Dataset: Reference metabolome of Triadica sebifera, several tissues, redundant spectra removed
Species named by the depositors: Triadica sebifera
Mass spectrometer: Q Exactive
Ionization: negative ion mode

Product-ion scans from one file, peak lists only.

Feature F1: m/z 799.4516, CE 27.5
strong (>30%): 75.007
medium (5-30%): 78.958 209.118 277.217
weak (<5%): 72.992 80.964

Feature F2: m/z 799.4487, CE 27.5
strong (>30%): 61.987 169.014 209.118 211.134 293.212
medium (5-30%): 59.012 71.013 125.023 171.102 195.137 199.133 227.128 239.128 253.092 275.202 291.196 300.999 309.209

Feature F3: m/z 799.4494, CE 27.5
strong (>30%): 75.007
medium (5-30%): 78.958 80.964 201.113 209.118 277.217
weak (<5%): 72.992

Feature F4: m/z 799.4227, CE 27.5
strong (>30%): 78.958 80.964 201.113 209.118 799.422
medium (5-30%): 71.013 75.007 79.956 94.980 96.969 152.995 164.985 225.007 241.011 255.233 277.218 709.385 781.409

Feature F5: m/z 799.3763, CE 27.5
strong (>30%): 59.013 71.013 781.365
medium (5-30%): 61.987 85.028 89.023 101.023 113.023 125.024 125.096 209.118 231.139 383.223 397.135 401.233 419.242 782.370 799.376

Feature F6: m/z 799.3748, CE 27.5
strong (>30%): 59.013 141.016 209.118
medium (5-30%): 71.013 89.023 96.959 96.992 101.023 125.023 169.014 211.133 383.222 397.134 401.233 419.245 799.374
weak (<5%): 61.987 233.116

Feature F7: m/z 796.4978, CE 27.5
strong (>30%): 75.007 78.958 209.118 241.144 255.233 704.451
medium (5-30%): 59.013 61.987 72.992 80.964 152.995 168.042 223.133 227.129 241.011 690.435 722.462 779.395

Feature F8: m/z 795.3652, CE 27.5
strong (>30%): 88.987
medium (5-30%): 60.992
weak (<5%): 169.013

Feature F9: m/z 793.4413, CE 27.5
strong (>30%): 80.964 793.442
medium (5-30%): 71.013 78.985 79.956 94.980 134.975 148.991 152.985 164.985 225.007
weak (<5%): 122.975

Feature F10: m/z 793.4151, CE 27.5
strong (>30%): 59.013 71.013 171.102 199.097 201.113 225.113 277.217
medium (5-30%): 101.023 109.065 199.133 207.102 243.123 253.093 278.221 461.202 721.421 739.427 757.436

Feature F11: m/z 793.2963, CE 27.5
strong (>30%): 116.928
medium (5-30%): 99.925 116.971 117.018
weak (<5%): 117.928

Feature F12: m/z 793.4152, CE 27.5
strong (>30%): 171.102 225.113 277.217
medium (5-30%): 59.012 71.013 207.102 253.092 278.221 407.191 461.201 721.414
weak (<5%): 235.082 443.193 775.409

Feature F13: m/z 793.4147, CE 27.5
strong (>30%): 277.217
medium (5-30%): 59.013 71.013 171.101 199.097 201.113 207.102 225.113 235.082 253.093 278.221 739.429 757.439
weak (<5%): 101.023 199.133 721.415

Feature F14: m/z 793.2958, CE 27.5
strong (>30%): 116.927
medium (5-30%): 73.028 99.925 117.018
weak (<5%): 117.928

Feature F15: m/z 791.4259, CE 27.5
strong (>30%): 80.964 791.426
medium (5-30%): 71.013 78.985 79.956 94.980 148.991 164.985 225.007
weak (<5%): 106.979 122.975 134.975 152.984 206.996

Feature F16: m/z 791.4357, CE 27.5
strong (>30%): 209.118 277.217
medium (5-30%): 183.124 184.039 300.319 487.277 559.721 791.435

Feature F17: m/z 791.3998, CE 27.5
strong (>30%): 183.139 211.133
medium (5-30%): 59.012 61.987 78.958 89.023 152.995 169.013 207.101 209.117 227.128 253.092 289.181 291.197 293.212 300.999 307.193 309.207

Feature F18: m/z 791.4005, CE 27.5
strong (>30%): 207.102 293.212
medium (5-30%): 59.012 71.013 101.023 109.065 163.112 169.013 171.101 209.118 211.133 225.113 235.082 253.093 291.197 294.216 737.415 738.422

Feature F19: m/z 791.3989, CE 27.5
strong (>30%): 223.097 277.217
medium (5-30%): 59.013 61.987 71.013 78.958 80.964 101.023 171.102 179.107 199.097 205.086 235.082 253.092 278.220 695.404 719.401 737.411

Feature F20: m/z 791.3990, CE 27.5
strong (>30%): 171.102 199.097 223.097 277.218 719.404 737.410
medium (5-30%): 61.987 71.012 78.958 80.964 111.044 161.097 205.086 253.093 278.220 459.185 695.397 791.387

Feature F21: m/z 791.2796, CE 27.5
strong (>30%): 116.927
medium (5-30%): 99.925 117.018
weak (<5%): 73.028 117.928

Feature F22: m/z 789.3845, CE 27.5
strong (>30%): 71.012 78.958 152.995 169.014 207.102 225.113 291.196 293.213
medium (5-30%): 61.987 101.024 109.064 125.023 171.101 209.119 223.097 253.093 300.999 461.201

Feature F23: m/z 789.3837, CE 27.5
strong (>30%): 209.118
medium (5-30%): 59.013 61.987 71.012 78.958 125.023 171.102 211.134 225.113 227.128 235.082 253.092 289.181 307.192 327.218
weak (<5%): 169.013 210.121 301.000

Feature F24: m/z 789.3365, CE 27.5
strong (>30%): 136.076 209.118 210.121 341.233 342.236 609.271
medium (5-30%): 59.012 71.013 96.959 116.928 171.102 225.149 227.128 253.093 343.240 488.218 595.255 627.282

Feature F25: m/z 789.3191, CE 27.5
strong (>30%): 387.130 401.182
medium (5-30%): 59.013 71.013 85.028 89.023 101.023 125.024 169.013 402.185
weak (<5%): 113.023 301.000

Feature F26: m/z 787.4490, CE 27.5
strong (>30%): 197.118 209.118 309.207
medium (5-30%): 59.013 61.987 70.025 70.029 71.012 87.008 89.023 101.023 171.102 207.102 211.133 227.128 253.093 291.196 341.232

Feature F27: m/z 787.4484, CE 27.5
strong (>30%): 209.118 341.233
medium (5-30%): 59.012 96.959 97.065 171.102 193.123 225.149 227.129 235.082 253.093 342.237
weak (<5%): 83.049 163.112 210.121 243.160

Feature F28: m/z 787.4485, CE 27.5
strong (>30%): 209.118 341.233
medium (5-30%): 59.013 96.959 171.102 193.123 225.149 227.128 253.093 342.237
weak (<5%): 71.012 83.049 97.065 210.121 235.082

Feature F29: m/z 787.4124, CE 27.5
strong (>30%): 71.013 87.008 171.102 209.118
medium (5-30%): 59.013 61.987 185.117 201.113 207.102 211.133 223.097 225.113 227.129 253.092 289.181 291.196 309.206 341.233

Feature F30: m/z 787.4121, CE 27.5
strong (>30%): 171.102 209.118 341.233
medium (5-30%): 59.013 71.013 96.959 193.122 197.118 211.133 223.097 225.113 225.149 227.129 235.082 253.093 325.203 327.218
weak (<5%): 97.065

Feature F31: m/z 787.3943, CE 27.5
strong (>30%): 80.964 787.394
medium (5-30%): 61.987 71.013 78.985 79.956 94.980 134.975 148.990 152.985 164.986 225.007
weak (<5%): 87.007 106.980

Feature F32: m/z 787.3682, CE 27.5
strong (>30%): 59.012 71.012 78.958 171.101 207.102 209.118 225.113 253.093 289.181 293.212 307.191 325.238 751.388
medium (5-30%): 87.008 109.065 163.112 169.013 211.133

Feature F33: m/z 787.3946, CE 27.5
strong (>30%): 80.964 787.394
medium (5-30%): 71.013 78.985 79.956 94.980 134.975 148.991 152.986 164.985 225.007
weak (<5%): 106.979 122.975 125.023

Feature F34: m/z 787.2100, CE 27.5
strong (>30%): 125.023 169.013 635.198 787.207
medium (5-30%): 61.987 95.013 96.959 107.013 123.008 139.003 151.003 166.998 168.005 300.999 465.176 483.187 617.188 636.197

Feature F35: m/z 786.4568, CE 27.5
strong (>30%): 61.987 78.958 209.118 277.217 712.419
medium (5-30%): 59.013 80.964 83.049 152.995 163.112 165.128 168.042 227.128 241.144 278.220 502.295 713.421 726.439

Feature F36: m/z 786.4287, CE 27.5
strong (>30%): 61.987

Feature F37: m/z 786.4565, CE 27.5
strong (>30%): 277.217 712.420
medium (5-30%): 59.013 78.958 209.118 278.221 713.424
weak (<5%): 227.128 241.144

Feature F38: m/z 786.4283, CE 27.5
strong (>30%): 61.987

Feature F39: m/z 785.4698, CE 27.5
strong (>30%): 197.118 277.217
medium (5-30%): 59.013 169.123 253.093 433.208
weak (<5%): 198.121 278.221

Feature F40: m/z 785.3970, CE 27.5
strong (>30%): 59.012 71.013 405.264 785.396
medium (5-30%): 85.028 87.008 89.023 101.023 113.023 125.024 179.055 197.117 209.117 325.253 369.242 387.254 397.133 753.404

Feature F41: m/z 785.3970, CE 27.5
strong (>30%): 59.013 71.013 405.265 785.396
medium (5-30%): 73.028 85.028 87.008 89.023 101.023 113.023 125.023 179.055 209.118 359.260 369.242 387.254 397.135 406.267

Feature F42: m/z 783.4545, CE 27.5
strong (>30%): 59.013 207.102 225.113 277.217 279.233 723.432
medium (5-30%): 71.013 78.958 79.956 80.964 109.065 163.112 199.133 209.117 227.128 253.093 461.206 765.402

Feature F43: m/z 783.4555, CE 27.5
strong (>30%): 207.102 279.233
medium (5-30%): 59.013 71.013 78.958 79.956 80.964 101.023 109.065 163.112 209.118 225.007 225.113 253.093 277.219 280.237 723.431 765.407

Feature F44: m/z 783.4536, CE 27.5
strong (>30%): 211.133 293.212
medium (5-30%): 59.012 209.118 253.093 277.217 294.215 447.224
weak (<5%): 61.987 101.023 183.138 195.138 225.113 275.202 278.220

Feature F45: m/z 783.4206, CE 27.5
strong (>30%): 80.964 783.420
medium (5-30%): 59.013 61.987 71.013 78.958 78.985 79.956 94.980 134.975 148.991 152.985 164.985 199.134 209.118 225.007 227.129 277.217

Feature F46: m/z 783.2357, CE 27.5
strong (>30%): 134.036 193.050 367.103 415.125
medium (5-30%): 123.008 125.023 149.060 169.013 173.044 191.055 194.054 300.998
weak (<5%): 151.003 416.129

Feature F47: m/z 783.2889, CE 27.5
strong (>30%): 61.987 96.959 629.201 751.262
medium (5-30%): 59.012 71.013 75.007 88.987 101.023 125.024 134.060 169.013 300.998 380.141 408.136 410.151 630.210 752.268

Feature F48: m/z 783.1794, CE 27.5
strong (>30%): 151.003 300.999 301.035 632.065
medium (5-30%): 59.013 65.002 96.959 107.013 121.028 125.023 150.031 165.054 169.014 178.998 195.065 275.019 300.027 302.038

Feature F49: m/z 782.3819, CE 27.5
strong (>30%): 61.987

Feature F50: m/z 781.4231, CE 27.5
strong (>30%): 88.987 209.118 211.133
medium (5-30%): 59.012 60.992 61.987 71.013 72.992 75.007 89.023 96.959 101.024 125.024 169.013 212.136 227.128 300.999 445.205

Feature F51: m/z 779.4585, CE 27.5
strong (>30%): 223.133 277.217
medium (5-30%): 59.013 78.958 109.065 195.139 205.123 207.102 241.012 253.093 255.233 278.221 459.223
weak (<5%): 80.964 224.137

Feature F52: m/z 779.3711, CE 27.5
strong (>30%): 88.987
medium (5-30%): 60.992 89.023
weak (<5%): 59.013

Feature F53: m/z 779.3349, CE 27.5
strong (>30%): 88.987
medium (5-30%): 60.992

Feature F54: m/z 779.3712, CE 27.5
strong (>30%): 88.987
medium (5-30%): 60.992 89.023
weak (<5%): 209.118

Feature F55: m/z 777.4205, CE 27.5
strong (>30%): 201.112 209.118 227.128 277.217
medium (5-30%): 70.001 78.958 211.135 235.082 253.092 278.221 437.202 513.304 723.434 777.420
weak (<5%): 59.013 89.023 445.209 463.221

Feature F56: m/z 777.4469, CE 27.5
strong (>30%): 80.964
medium (5-30%): 71.013 78.985 79.956 94.980 122.975 134.975 148.990 152.986 164.985 225.007 777.447
weak (<5%): 106.980

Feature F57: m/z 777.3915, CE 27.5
strong (>30%): 59.013 88.987 207.102 209.118 273.171 717.372
medium (5-30%): 61.987 71.013 87.007 96.959 109.065 125.023 163.112 169.014 211.133 225.112 253.093 300.998

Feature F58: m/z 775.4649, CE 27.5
strong (>30%): 96.959

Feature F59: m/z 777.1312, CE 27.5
strong (>30%): 135.044 151.003 161.024 169.013 179.034 301.035 475.088
medium (5-30%): 107.013 121.028 125.023 133.029 178.998 271.024 300.027 313.056 323.077 476.092 777.130

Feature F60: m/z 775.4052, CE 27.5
strong (>30%): 96.959 211.133
medium (5-30%): 59.012 78.043 78.958 107.013 125.023 169.013 209.117 227.128 253.091 291.197 293.210 300.999 309.207 387.247 411.106 775.403

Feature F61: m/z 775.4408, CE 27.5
strong (>30%): 69.870 211.133 277.217
medium (5-30%): 55.875 775.432

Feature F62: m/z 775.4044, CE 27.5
strong (>30%): 199.097 207.102 225.113 277.217 695.399
medium (5-30%): 78.958 109.064 152.995 171.102 253.091 278.221 279.233 435.186 443.191 461.203 696.400 721.414 722.419

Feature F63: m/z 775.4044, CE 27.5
strong (>30%): 207.102 225.113 277.217 461.203 721.415
medium (5-30%): 59.012 71.013 78.958 101.023 171.102 199.097 235.082 253.093 278.221 443.192 695.402 696.400 722.421

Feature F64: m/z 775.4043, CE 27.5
strong (>30%): 109.065 207.102 225.113 277.217
medium (5-30%): 59.013 71.013 97.028 101.023 163.112 208.105 209.117 253.093 278.221 461.203 721.415 722.419
weak (<5%): 89.023 443.192

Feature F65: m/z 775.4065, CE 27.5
strong (>30%): 207.102 211.134 293.210 300.999 309.206
medium (5-30%): 61.987 78.958 96.959 109.064 169.013 197.118 209.117 235.082 253.094 275.020 291.192 447.225 775.406

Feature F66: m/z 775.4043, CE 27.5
strong (>30%): 209.118 293.212
medium (5-30%): 71.013 71.050 78.958 96.959 98.955 125.023 169.014 209.138 227.128 253.093 300.999 445.208 775.405
weak (<5%): 210.121 235.082 294.215

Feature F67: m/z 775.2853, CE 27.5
strong (>30%): 116.927
medium (5-30%): 99.925 117.018
weak (<5%): 117.928

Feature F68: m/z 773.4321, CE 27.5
strong (>30%): 171.102 201.112 207.102 209.118 225.113 311.222
medium (5-30%): 59.012 71.013 96.959 101.023 125.096 163.112 169.013 211.134 235.082 253.093 293.212 461.202

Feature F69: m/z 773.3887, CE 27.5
strong (>30%): 96.959 209.118 291.196
medium (5-30%): 59.012 71.013 78.958 107.012 125.023 152.995 169.013 171.102 210.121 211.133 227.128 253.092 293.211 300.999
weak (<5%): 169.123

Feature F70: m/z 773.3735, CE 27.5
strong (>30%): 96.959 209.118
medium (5-30%): 59.013 61.987 71.012 78.958 88.987 98.955 101.023 116.927 125.023 169.013 210.121 227.129 253.093 327.217 445.208 773.366

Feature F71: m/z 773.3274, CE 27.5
strong (>30%): 96.959
medium (5-30%): 78.958

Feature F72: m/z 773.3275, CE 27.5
strong (>30%): 96.959
medium (5-30%): 78.958

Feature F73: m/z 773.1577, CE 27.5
strong (>30%): 125.023 169.013 773.157
medium (5-30%): 107.013 123.008 168.006 211.024 451.125 603.137 617.078 621.145
weak (<5%): 151.003

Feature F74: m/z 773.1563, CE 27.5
strong (>30%): 125.023 169.013 773.156
medium (5-30%): 107.013 123.008 168.006 211.024 295.045 300.999 302.002 313.056 465.067 603.133 621.145
weak (<5%): 95.013 151.003 166.998 303.003
